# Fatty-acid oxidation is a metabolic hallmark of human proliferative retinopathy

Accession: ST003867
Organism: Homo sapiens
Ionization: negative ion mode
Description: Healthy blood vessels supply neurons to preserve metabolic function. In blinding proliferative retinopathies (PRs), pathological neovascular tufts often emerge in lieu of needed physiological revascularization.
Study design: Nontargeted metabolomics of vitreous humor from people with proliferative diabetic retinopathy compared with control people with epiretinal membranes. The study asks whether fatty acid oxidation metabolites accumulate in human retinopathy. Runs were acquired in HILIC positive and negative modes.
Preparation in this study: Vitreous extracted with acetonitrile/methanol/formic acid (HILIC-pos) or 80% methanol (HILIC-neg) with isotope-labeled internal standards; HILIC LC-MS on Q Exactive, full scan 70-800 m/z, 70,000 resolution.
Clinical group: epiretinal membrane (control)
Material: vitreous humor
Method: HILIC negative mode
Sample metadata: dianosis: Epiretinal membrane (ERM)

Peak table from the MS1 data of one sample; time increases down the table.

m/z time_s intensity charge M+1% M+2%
141.026 268 3.6e5 - - -
175.035 268 3.3e5 - - -
217.033 268 1.6e6 1 7 -
75.009 268 1.1e6 - - -
334.144 268 2.3e5 - - -
220.008 268 2.1e5 - - -
157.012 269 1.2e6 - - -
203.018 269 4.0e5 - - -
117.019 269 2.9e5 - - -
637.358 269 1.7e5 - - -
116.072 269 2.8e5 - - -
147.410 269 1.9e5 - - -
141.011 270 1.2e6 1 5 -
261.062 270 1.7e5 - - -
497.313 271 1.1e6 - - -
461.292 271 2.8e5 - - -
207.059 271 1.5e5 - - -
129.056 271 7.2e5 - - -
212.085 271 3.7e5 - - -
469.289 271 2.3e5 - - -
145.098 272 1.4e6 - - -
87.009 272 7.6e5 - - -
635.360 272 3.1e5 - - -
169.012 272 2.2e5 - - -
426.294 272 1.9e5 - - -
141.012 273 1.1e6 - - -
212.065 273 3.7e5 - - -
512.331 273 1.2e6 - - -
537.343 273 8.6e5 - - -
175.035 273 3.8e5 - - -
539.323 273 1.9e5 - - -
141.024 273 9.4e5 - - -
463.307 273 6.0e5 - - -
169.017 273 4.0e5 - - -
175.053 273 3.2e5 - - -
138.020 273 2.4e5 - - -
515.300 273 1.6e5 - - -
454.271 274 2.9e5 - - -
273.082 274 1.6e5 - - -
113.022 274 1.3e6 - - -
